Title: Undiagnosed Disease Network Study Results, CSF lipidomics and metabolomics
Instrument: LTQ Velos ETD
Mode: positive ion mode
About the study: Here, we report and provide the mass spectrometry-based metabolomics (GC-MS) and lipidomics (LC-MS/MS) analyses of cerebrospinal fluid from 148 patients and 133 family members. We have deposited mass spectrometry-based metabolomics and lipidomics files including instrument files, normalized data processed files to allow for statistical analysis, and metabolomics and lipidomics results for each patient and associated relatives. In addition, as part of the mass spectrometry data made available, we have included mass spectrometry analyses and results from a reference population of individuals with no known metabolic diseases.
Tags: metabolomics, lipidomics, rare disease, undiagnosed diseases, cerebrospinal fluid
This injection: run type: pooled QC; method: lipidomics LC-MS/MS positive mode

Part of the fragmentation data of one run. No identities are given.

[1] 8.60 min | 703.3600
| m/z | rel. int. |
|---|---|
| 402.2034 | 100 |
| 403.1647 | 65 |
| 401.2174 | 64 |
| 647.2600 | 10 |
| 685.5245 | 6 |
| 646.3015 | 4 |
| 246.0583 | 3 |

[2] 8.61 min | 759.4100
| m/z | rel. int. |
|---|---|
| 283.2629 | 100 |
| 401.2084 | 63 |
| 701.3570 | 35 |
| 284.2665 | 27 |
| 133.0858 | 11 |
| 245.0937 | 5 |
| 241.0618 | 4 |
| 371.1987 | 3 |

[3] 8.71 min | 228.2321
| m/z | rel. int. |
|---|---|
| 228.2356 | 100 |
| 102.1326 | 16 |
| 211.2068 | 5 |
| 182.1500 | 4 |
| 175.1606 | 4 |
| 114.0860 | 3 |
| 151.1914 | 2 |
| 93.0755 | 2 |
| 135.1097 | 2 |
| 101.1398 | 1 |
| 200.2127 | 1 |
| 187.2240 | 1 |
| 68.9498 | 1 |

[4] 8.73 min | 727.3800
| m/z | rel. int. |
|---|---|
| 669.3270 | 100 |
| 709.4916 | 21 |
| 667.3488 | 15 |
| 671.2898 | 11 |
| 668.2025 | 9 |
| 481.2766 | 9 |
| 597.3600 | 9 |
| 708.7477 | 9 |
| 710.4183 | 8 |
| 691.1715 | 7 |
| 556.9445 | 6 |
| 653.2548 | 6 |
| 681.5345 | 6 |
| 645.3183 | 5 |
| 427.2044 | 5 |
| 642.1539 | 5 |
| 661.4711 | 4 |
| 640.3276 | 4 |
| 670.4293 | 4 |
| 666.5380 | 4 |
| 425.1876 | 4 |
| 679.1282 | 4 |

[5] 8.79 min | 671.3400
| m/z | rel. int. |
|---|---|
| 615.2753 | 100 |
| 370.1861 | 93 |
| 614.2725 | 91 |
| 369.1828 | 66 |
| 671.3382 | 56 |
| 558.2097 | 54 |
| 559.2126 | 46 |
| 371.1888 | 45 |
| 313.1201 | 28 |
| 181.0261 | 25 |
| 314.1233 | 24 |
| 283.1095 | 12 |
| 557.2076 | 11 |
| 315.1257 | 9 |
| 284.1128 | 9 |
| 613.2680 | 9 |
| 245.0940 | 8 |
| 246.0971 | 6 |
| 182.0293 | 6 |
| 189.0309 | 4 |
| 227.0473 | 3 |
| 283.2622 | 3 |

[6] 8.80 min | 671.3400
| m/z | rel. int. |
|---|---|
| 614.4243 | 100 |
| 615.3096 | 67 |
| 613.6290 | 18 |
| 370.2306 | 6 |
| 654.5366 | 6 |
| 558.2800 | 6 |
| 369.2390 | 5 |
| 653.5193 | 5 |
| 559.2581 | 4 |

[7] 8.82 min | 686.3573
| m/z | rel. int. |
|---|---|
| 669.5071 | 100 |
| 627.4916 | 58 |
| 668.4154 | 52 |
| 626.4457 | 15 |
| 625.3845 | 13 |
| 496.3493 | 12 |
| 651.3422 | 12 |
| 650.1915 | 9 |
| 468.4295 | 9 |
| 431.1226 | 8 |
| 459.3739 | 7 |
| 675.5654 | 7 |
| 601.1818 | 7 |
| 612.7087 | 6 |
| 387.2231 | 6 |
| 623.6024 | 5 |
| 281.0693 | 5 |
| 630.3373 | 5 |
| 541.2279 | 5 |
| 266.2102 | 5 |
| 243.2878 | 5 |
| 425.3095 | 4 |

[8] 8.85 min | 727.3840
| m/z | rel. int. |
|---|---|
| 669.4086 | 100 |
| 667.2037 | 52 |
| 709.3549 | 33 |
| 682.4859 | 25 |
| 691.4148 | 24 |
| 668.5218 | 22 |
| 683.6541 | 20 |
| 710.5511 | 20 |
| 633.6154 | 17 |
| 581.4235 | 16 |
| 628.9673 | 15 |
| 659.2792 | 14 |
| 601.2900 | 13 |
| 463.1914 | 13 |
| 272.3209 | 12 |
| 718.4194 | 11 |
| 409.2956 | 11 |
| 708.4330 | 9 |
| 424.8624 | 9 |
| 697.5585 | 8 |
| 651.1929 | 8 |
| 677.3841 | 8 |

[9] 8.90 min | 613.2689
| m/z | rel. int. |
|---|---|
| 313.1201 | 100 |
| 557.2062 | 86 |
| 613.2692 | 37 |
| 369.1829 | 29 |
| 283.1093 | 12 |
| 181.0261 | 8 |
| 245.0938 | 8 |
| 501.1443 | 8 |
| 227.0470 | 5 |
| 189.0311 | 4 |

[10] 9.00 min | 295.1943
| m/z | rel. int. |
|---|---|
| 277.1861 | 100 |
| 235.1034 | 23 |
| 263.2764 | 18 |
| 259.2415 | 17 |
| 249.2167 | 12 |
| 237.2270 | 12 |
| 207.1356 | 9 |
| 137.1743 | 8 |
| 149.1068 | 8 |
| 123.0926 | 6 |
| 221.2740 | 6 |
| 233.1631 | 6 |
| 253.2414 | 5 |
| 197.0697 | 5 |
| 251.1910 | 5 |
| 217.2144 | 5 |
| 239.2225 | 4 |
| 209.1161 | 4 |
| 245.3063 | 4 |
| 157.1110 | 3 |
| 231.1998 | 3 |
| 213.2086 | 3 |

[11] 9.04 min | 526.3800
| m/z | rel. int. |
|---|---|
| 184.0734 | 100 |
| 526.3765 | 40 |
| 104.1068 | 40 |
| 185.0770 | 39 |
| 186.0779 | 25 |
| 470.1198 | 13 |
| 105.1101 | 12 |
| 508.3658 | 11 |

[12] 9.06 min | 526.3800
| m/z | rel. int. |
|---|---|
| 508.3812 | 100 |
| 184.0343 | 15 |
| 509.3890 | 9 |
| 507.3775 | 7 |
| 185.0865 | 5 |
| 186.1097 | 4 |
| 470.2069 | 3 |

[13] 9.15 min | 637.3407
| m/z | rel. int. |
|---|---|
| 353.1877 | 100 |
| 637.3433 | 97 |
| 581.2850 | 92 |
| 525.2245 | 22 |
| 165.0312 | 15 |
| 297.1251 | 12 |
| 525.1588 | 8 |
| 241.0627 | 7 |
| 393.0866 | 5 |

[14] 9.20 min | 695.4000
| m/z | rel. int. |
|---|---|
| 637.3423 | 100 |
| 695.3948 | 50 |
| 581.2792 | 17 |
| 353.1866 | 6 |

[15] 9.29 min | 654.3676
| m/z | rel. int. |
|---|---|
| 637.3367 | 100 |
| 636.3298 | 11 |
| 569.2729 | 6 |
| 596.4964 | 6 |
| 645.3299 | 4 |
| 594.2095 | 4 |
| 598.4293 | 4 |
| 595.5814 | 4 |

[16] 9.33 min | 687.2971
| m/z | rel. int. |
|---|---|
| 631.2352 | 100 |
| 575.1725 | 78 |
| 387.1488 | 67 |
| 331.0860 | 24 |
| 687.2974 | 22 |
| 198.9922 | 20 |
| 519.1096 | 15 |

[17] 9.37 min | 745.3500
| m/z | rel. int. |
|---|---|
| 727.6085 | 100 |
| 728.6454 | 43 |
| 685.1054 | 21 |
| 687.3491 | 17 |
| 686.2566 | 16 |
| 709.4571 | 13 |
| 726.6235 | 12 |
| 701.4384 | 11 |
| 660.3117 | 11 |
| 659.3682 | 9 |
| 503.3470 | 9 |
| 615.4225 | 8 |
| 583.7073 | 6 |
| 702.8110 | 6 |
| 661.0254 | 6 |
| 707.1039 | 6 |
| 557.2364 | 5 |
| 489.2873 | 5 |
| 688.3329 | 5 |
| 538.3857 | 4 |
| 585.3572 | 4 |
| 644.1305 | 4 |

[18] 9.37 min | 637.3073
| m/z | rel. int. |
|---|---|
| 581.2408 | 100 |
| 525.1791 | 45 |
| 637.2999 | 33 |
| 393.0863 | 25 |
| 353.1875 | 14 |
| 337.0239 | 11 |
| 469.1173 | 7 |

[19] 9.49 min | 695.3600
| m/z | rel. int. |
|---|---|
| 637.1310 | 100 |
| 659.2088 | 68 |
| 635.2205 | 56 |
| 184.0646 | 51 |
| 677.4357 | 39 |
| 676.2920 | 35 |
| 639.1153 | 30 |
| 621.4373 | 30 |
| 663.6802 | 27 |
| 659.9982 | 25 |
| 509.3506 | 25 |
| 678.3846 | 24 |
| 548.9499 | 24 |
| 610.3796 | 24 |
| 665.2975 | 23 |
| 611.5740 | 22 |
| 588.3886 | 21 |
| 570.4688 | 19 |
| 468.5047 | 18 |
| 352.9307 | 18 |
| 565.3674 | 18 |
| 591.4197 | 17 |

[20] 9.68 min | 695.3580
| m/z | rel. int. |
|---|---|
| 637.3967 | 100 |
| 677.3819 | 55 |
| 635.3788 | 46 |
| 678.4158 | 35 |
| 659.3521 | 29 |
| 636.6083 | 24 |
| 565.3987 | 22 |
| 663.4637 | 21 |
| 610.1931 | 18 |
| 184.0406 | 17 |
| 634.6779 | 15 |
| 381.2416 | 15 |
| 610.9749 | 14 |
| 651.4734 | 12 |
| 607.2928 | 12 |
| 649.5599 | 11 |
| 563.4015 | 11 |
| 555.4439 | 11 |
| 525.4982 | 10 |
| 676.6929 | 10 |
| 619.4498 | 10 |
| 521.5911 | 9 |

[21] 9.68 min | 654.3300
| m/z | rel. int. |
|---|---|
| 598.2221 | 100 |
| 542.1609 | 48 |
| 541.1576 | 16 |
| 597.2181 | 13 |
| 370.1865 | 13 |
| 409.0640 | 11 |
| 410.0668 | 10 |
| 369.1827 | 9 |
| 329.0969 | 9 |
| 330.1001 | 8 |
| 637.3026 | 7 |
| 447.1680 | 5 |
| 448.1732 | 5 |
| 486.0954 | 4 |
| 181.0267 | 4 |

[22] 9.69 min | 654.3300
| m/z | rel. int. |
|---|---|
| 598.2819 | 100 |
| 637.3519 | 83 |
| 370.1924 | 74 |
| 369.2177 | 62 |
| 597.3835 | 19 |
| 448.1849 | 19 |
| 447.1945 | 15 |
| 542.3267 | 7 |
| 622.3790 | 4 |

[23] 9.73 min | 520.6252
| m/z | rel. int. |
|---|---|
| 503.4225 | 100 |
| 502.7179 | 13 |
| 309.3271 | 9 |

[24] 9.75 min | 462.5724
| m/z | rel. int. |
|---|---|
| 445.5197 | 100 |
| 145.0526 | 77 |
| 430.5277 | 65 |
| 143.0537 | 33 |
| 146.1432 | 3 |

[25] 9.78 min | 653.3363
| m/z | rel. int. |
|---|---|
| 369.1827 | 100 |
| 447.1698 | 33 |
| 181.0261 | 23 |
| 653.3401 | 18 |
| 597.2708 | 8 |
| 353.1880 | 8 |
| 596.2988 | 6 |
| 354.1910 | 6 |
| 621.3110 | 6 |
| 541.1620 | 5 |
| 267.1502 | 3 |
| 391.1089 | 3 |

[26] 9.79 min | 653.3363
| m/z | rel. int. |
|---|---|
| 369.1609 | 100 |
| 447.1442 | 28 |
| 597.2554 | 28 |
| 596.3760 | 5 |
| 621.2814 | 3 |

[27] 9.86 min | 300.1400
| m/z | rel. int. |
|---|---|
| 300.1445 | 100 |
| 255.2318 | 13 |
| 90.0910 | 1 |

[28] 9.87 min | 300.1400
| m/z | rel. int. |
|---|---|
| 255.2772 | 100 |
| 72.0975 | 36 |
| 283.1347 | 24 |
| 282.3390 | 16 |

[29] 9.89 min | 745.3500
| m/z | rel. int. |
|---|---|
| 687.2985 | 100 |
| 631.2347 | 84 |
| 745.3405 | 20 |
| 387.1502 | 17 |
| 133.0858 | 14 |
| 575.1647 | 13 |
| 601.0895 | 7 |
| 101.9833 | 6 |
| 625.2717 | 6 |
| 512.6879 | 6 |
| 224.9122 | 6 |
| 573.4158 | 6 |
| 204.1515 | 5 |

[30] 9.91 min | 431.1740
| m/z | rel. int. |
|---|---|
| 375.0594 | 100 |
| 161.0329 | 82 |
| 224.9805 | 42 |
| 319.0041 | 37 |
| 335.1309 | 21 |
| 179.0446 | 20 |
| 311.2067 | 11 |
| 279.0967 | 6 |
| 243.0632 | 6 |
| 413.1789 | 6 |
| 255.0578 | 5 |
| 357.0338 | 3 |
| 271.2487 | 3 |

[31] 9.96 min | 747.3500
| m/z | rel. int. |
|---|---|
| 689.3746 | 100 |
| 688.3831 | 45 |
| 687.3511 | 18 |
| 729.6102 | 12 |
| 739.1859 | 4 |
| 711.0553 | 4 |

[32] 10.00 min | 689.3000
| m/z | rel. int. |
|---|---|
| 633.2336 | 100 |
| 577.1703 | 75 |
| 389.1459 | 55 |
| 632.2385 | 26 |
| 689.2967 | 24 |
| 576.1760 | 21 |
| 333.0831 | 20 |
| 200.9891 | 16 |
| 388.1522 | 15 |
| 521.1073 | 13 |
| 387.1488 | 11 |
| 198.9923 | 7 |
| 331.0858 | 6 |
| 575.1731 | 6 |
| 332.0893 | 5 |
| 520.1139 | 4 |

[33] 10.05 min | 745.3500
| m/z | rel. int. |
|---|---|
| 687.3505 | 100 |
| 727.5666 | 22 |
| 728.6354 | 12 |
| 685.4453 | 8 |
| 686.6873 | 6 |
| 534.2692 | 6 |
| 701.1699 | 5 |
| 184.0714 | 4 |
| 669.4317 | 4 |
| 659.3245 | 4 |
| 726.4650 | 4 |
| 660.7147 | 3 |

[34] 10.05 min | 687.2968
| m/z | rel. int. |
|---|---|
| 631.2356 | 100 |
| 575.1729 | 91 |
| 387.1491 | 80 |
| 331.0861 | 33 |
| 198.9923 | 30 |
| 687.2984 | 19 |
| 519.1100 | 18 |
| 239.0469 | 3 |

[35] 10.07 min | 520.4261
| m/z | rel. int. |
|---|---|
| 520.4210 | 100 |
| 503.4506 | 25 |
| 461.3373 | 17 |
| 502.5327 | 9 |
| 460.5268 | 2 |
| 462.3101 | 2 |
| 435.3233 | 1 |
| 485.3176 | 1 |
| 432.8242 | 1 |
| 484.5030 | 1 |
| 459.3994 | 1 |

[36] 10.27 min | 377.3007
| m/z | rel. int. |
|---|---|
| 85.0585 | 100 |
| 359.2834 | 83 |
| 131.9886 | 74 |
| 92.0404 | 70 |
| 360.2100 | 41 |
| 261.1744 | 29 |
| 316.9767 | 25 |
| 86.1093 | 24 |
| 102.0353 | 24 |
| 135.1131 | 18 |
| 289.2272 | 18 |
| 195.1764 | 16 |
| 247.2428 | 12 |
| 265.2498 | 11 |
| 321.2631 | 9 |
| 211.1913 | 9 |
| 341.3576 | 9 |
| 279.2451 | 8 |
| 101.0632 | 8 |
| 319.0000 | 7 |
| 233.2429 | 7 |
| 245.3030 | 6 |

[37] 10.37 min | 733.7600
| m/z | rel. int. |
|---|---|
| 716.7485 | 100 |
| 715.8602 | 12 |
| 478.4438 | 3 |

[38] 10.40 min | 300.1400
| m/z | rel. int. |
|---|---|
| 283.1544 | 100 |
| 282.2847 | 48 |
| 253.8870 | 12 |
| 225.2346 | 7 |
| 242.0620 | 6 |
| 265.2554 | 6 |
| 245.2206 | 6 |
| 268.2138 | 5 |
| 226.2208 | 5 |
| 243.2436 | 5 |
| 168.1210 | 5 |
| 229.1799 | 5 |
| 258.9708 | 4 |
| 182.0070 | 4 |
| 272.6958 | 4 |
| 212.1848 | 4 |
| 271.3123 | 3 |
| 258.3080 | 3 |
| 138.0199 | 3 |
| 241.0430 | 3 |

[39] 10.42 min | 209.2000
| m/z | rel. int. |
|---|---|
| 191.0621 | 100 |
| 149.0480 | 52 |
| 167.1042 | 50 |
| 139.1580 | 22 |
| 182.2328 | 22 |
| 151.0726 | 8 |
| 153.1768 | 7 |
| 163.1375 | 6 |
| 177.1838 | 4 |
| 123.1557 | 3 |

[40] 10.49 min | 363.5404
| m/z | rel. int. |
|---|---|
| 90.1259 | 100 |
| 338.6783 | 52 |
| 178.1499 | 50 |
| 184.8775 | 44 |
| 117.9583 | 41 |

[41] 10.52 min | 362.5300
| m/z | rel. int. |
|---|---|
| 90.1261 | 100 |
| 306.1268 | 86 |
| 212.0784 | 64 |
| 211.0756 | 63 |
| 156.1398 | 55 |
| 313.3288 | 35 |
| 223.1613 | 34 |
| 331.3573 | 33 |
| 150.9850 | 32 |
| 207.8950 | 31 |

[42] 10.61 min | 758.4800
| m/z | rel. int. |
|---|---|
| 726.3864 | 100 |
| 725.4185 | 80 |
| 758.4872 | 62 |
| 702.3912 | 37 |
| 701.3844 | 33 |
| 727.4781 | 21 |
| 698.4819 | 19 |
| 503.1025 | 17 |
| 699.4419 | 17 |
| 741.5747 | 16 |
| 740.8141 | 15 |
| 700.5516 | 14 |
| 673.3449 | 13 |
| 457.2256 | 11 |
| 739.8196 | 10 |
| 568.3182 | 10 |
| 458.3053 | 9 |
| 281.1419 | 8 |
| 505.3610 | 8 |
| 703.5004 | 8 |
| 429.0741 | 6 |
| 722.5318 | 6 |

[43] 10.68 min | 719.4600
| m/z | rel. int. |
|---|---|
| 607.2363 | 100 |
| 191.1429 | 37 |
| 192.1462 | 27 |
| 663.2991 | 25 |
| 184.0731 | 15 |
| 551.1736 | 14 |
| 193.1491 | 5 |
| 135.0803 | 5 |

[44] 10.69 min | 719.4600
| m/z | rel. int. |
|---|---|
| 702.3821 | 100 |
| 663.3133 | 49 |
| 646.3852 | 20 |
| 645.4174 | 5 |
| 607.2692 | 4 |
| 191.1960 | 4 |
| 700.8951 | 3 |
| 533.2930 | 3 |

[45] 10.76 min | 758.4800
| m/z | rel. int. |
|---|---|
| 699.9698 | 100 |
| 698.8148 | 44 |
| 701.0869 | 39 |
| 740.6393 | 31 |
| 741.4521 | 24 |
| 503.0259 | 20 |
| 219.2329 | 20 |
| 673.2873 | 20 |
| 429.1952 | 17 |
| 697.7372 | 16 |
| 723.3821 | 14 |
| 281.0393 | 13 |
| 505.2541 | 13 |
| 722.5004 | 13 |
| 739.7126 | 10 |
| 674.2009 | 9 |
| 702.3207 | 8 |
| 721.1276 | 7 |
| 726.4590 | 7 |
| 714.4748 | 7 |
| 504.0411 | 7 |
| 283.1910 | 7 |

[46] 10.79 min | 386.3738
| m/z | rel. int. |
|---|---|
| 369.2286 | 100 |
| 368.2225 | 66 |
| 351.1517 | 27 |
| 326.1205 | 24 |
| 331.1533 | 13 |
| 327.1425 | 12 |
| 350.1375 | 11 |
| 345.2796 | 9 |
| 328.1022 | 9 |
| 329.0416 | 9 |
| 123.1424 | 8 |
| 378.0625 | 8 |
| 120.0496 | 8 |
| 323.0814 | 8 |
| 269.1734 | 7 |
| 311.1833 | 6 |
| 325.2397 | 6 |
| 213.9409 | 6 |
| 255.2559 | 6 |
| 310.3692 | 6 |
| 169.0568 | 5 |
| 228.1870 | 5 |

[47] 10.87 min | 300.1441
| m/z | rel. int. |
|---|---|
| 300.1420 | 100 |
| 283.2054 | 25 |
| 282.1807 | 13 |
| 264.2418 | 3 |
| 258.8630 | 2 |
| 188.9860 | 2 |
| 257.1430 | 2 |
| 241.1938 | 2 |
| 168.1740 | 1 |
| 198.1769 | 1 |
| 281.2909 | 1 |
| 169.1136 | 1 |
| 265.3091 | 1 |
| 239.2088 | 1 |
| 170.1193 | 1 |
| 226.1801 | 1 |
| 209.0825 | 1 |

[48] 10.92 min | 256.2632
| m/z | rel. int. |
|---|---|
| 239.1663 | 100 |
| 238.1307 | 79 |
| 196.1189 | 26 |
| 214.0472 | 21 |
| 220.2733 | 18 |
| 88.0618 | 18 |
| 210.2550 | 17 |
| 170.0952 | 16 |
| 221.2652 | 13 |
| 198.0698 | 10 |
| 156.0821 | 10 |
| 144.1514 | 7 |
| 172.1231 | 7 |
| 224.1426 | 7 |
| 197.1606 | 7 |
| 228.1955 | 6 |
| 199.1040 | 6 |
| 154.1186 | 5 |
| 182.0339 | 5 |
| 110.1396 | 4 |
| 137.0804 | 4 |
| 200.2578 | 4 |

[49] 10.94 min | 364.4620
| m/z | rel. int. |
|---|---|
| 347.1574 | 100 |
| 346.2398 | 95 |
| 305.2694 | 23 |
| 329.1185 | 21 |
| 277.1488 | 21 |
| 304.2943 | 21 |
| 155.1688 | 17 |
| 306.9802 | 16 |
| 320.2920 | 15 |
| 123.0377 | 12 |
| 278.9661 | 9 |
| 169.2131 | 9 |
| 157.1217 | 9 |
| 193.1250 | 8 |
| 319.2284 | 8 |
| 99.1253 | 8 |
| 248.1326 | 7 |
| 323.2225 | 7 |
| 328.3991 | 7 |
| 223.1412 | 6 |
| 224.2156 | 6 |
| 303.2444 | 6 |

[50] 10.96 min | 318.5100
| m/z | rel. int. |
|---|---|
| 159.1535 | 100 |
| 110.1126 | 89 |
| 138.1188 | 57 |
| 92.1283 | 57 |
| 77.0798 | 42 |
| 160.1360 | 25 |
| 168.1124 | 23 |

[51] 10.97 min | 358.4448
| m/z | rel. int. |
|---|---|
| 224.7498 | 100 |
| 130.1225 | 100 |
| 261.1927 | 93 |
| 202.9754 | 92 |

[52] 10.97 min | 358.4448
| m/z | rel. int. |
|---|---|
| 341.1834 | 100 |
| 340.2226 | 51 |
| 323.1844 | 15 |
| 300.3549 | 15 |
| 269.2110 | 13 |
| 316.1906 | 12 |
| 313.2610 | 11 |
| 299.1926 | 10 |
| 183.1525 | 10 |
| 314.3197 | 9 |
| 328.3104 | 9 |
| 295.0611 | 9 |
| 317.3037 | 9 |
| 281.1740 | 9 |
| 191.2370 | 9 |
| 271.2851 | 8 |
| 83.0247 | 7 |
| 273.0929 | 7 |
| 301.1740 | 7 |
| 217.1060 | 7 |
| 285.2358 | 7 |
| 315.3843 | 6 |

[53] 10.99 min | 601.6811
| m/z | rel. int. |
|---|---|
| 584.7450 | 100 |
| 584.0776 | 13 |

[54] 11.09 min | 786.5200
| m/z | rel. int. |
|---|---|
| 533.2523 | 100 |
| 374.2606 | 19 |
| 701.3035 | 18 |
| 768.4760 | 14 |
| 728.0444 | 14 |
| 769.5421 | 13 |
| 726.5035 | 10 |
| 629.6541 | 9 |
| 704.6377 | 6 |
| 468.4007 | 6 |
| 730.4765 | 6 |
| 631.6011 | 5 |
| 502.2578 | 4 |
| 742.8736 | 4 |
| 744.4660 | 4 |
| 728.7473 | 4 |
| 698.2004 | 4 |
| 435.3481 | 4 |
| 666.2814 | 4 |
| 569.4636 | 4 |
| 723.3402 | 4 |
| 731.2637 | 4 |

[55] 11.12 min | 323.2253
| m/z | rel. int. |
|---|---|
| 305.1245 | 100 |
| 263.0870 | 26 |
| 265.2110 | 23 |
| 235.0692 | 18 |
| 287.1656 | 14 |
| 281.0462 | 13 |
| 277.1752 | 11 |
| 306.0132 | 11 |
| 209.1862 | 11 |
| 179.1830 | 9 |
| 123.0588 | 9 |
| 223.1826 | 9 |
| 195.0581 | 7 |
| 181.0189 | 7 |
| 193.1555 | 6 |
| 295.2495 | 6 |
| 169.2181 | 6 |
| 291.2489 | 6 |
| 261.2879 | 6 |
| 267.3164 | 5 |
| 221.2470 | 5 |
| 165.0706 | 5 |

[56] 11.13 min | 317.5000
| m/z | rel. int. |
|---|---|
| 111.1317 | 100 |
| 299.2883 | 24 |
| 271.2876 | 20 |
| 142.1476 | 13 |
| 276.2061 | 10 |
| 137.1012 | 10 |
| 267.3261 | 9 |
| 219.2571 | 9 |
| 112.1135 | 9 |
| 278.3071 | 7 |

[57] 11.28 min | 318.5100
| m/z | rel. int. |
|---|---|
| 122.1467 | 100 |
| 300.9073 | 94 |
| 102.1382 | 74 |
| 254.7220 | 67 |
| 280.7731 | 63 |
| 263.0676 | 63 |
| 192.9004 | 59 |
| 157.1260 | 54 |
| 268.2878 | 52 |
| 208.1553 | 51 |

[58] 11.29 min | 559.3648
| m/z | rel. int. |
|---|---|
| 541.5170 | 100 |
| 542.4800 | 43 |
| 540.5497 | 17 |
| 503.2005 | 10 |
| 501.3858 | 9 |
| 499.3990 | 7 |
| 523.4995 | 6 |
| 371.1260 | 5 |
| 522.7878 | 5 |
| 550.4677 | 3 |
| 500.4872 | 3 |

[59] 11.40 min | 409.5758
| m/z | rel. int. |
|---|---|
| 109.0860 | 100 |
| 108.1019 | 6 |

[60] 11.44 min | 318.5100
| m/z | rel. int. |
|---|---|
| 111.1476 | 100 |
| 95.1199 | 81 |
| 127.1509 | 41 |
| 301.2603 | 16 |
| 300.3503 | 11 |
| 157.1595 | 9 |
| 110.1119 | 9 |
| 258.2495 | 5 |
| 259.2751 | 5 |
| 215.1957 | 4 |
| 243.2033 | 4 |
| 122.1395 | 4 |
| 227.2688 | 3 |
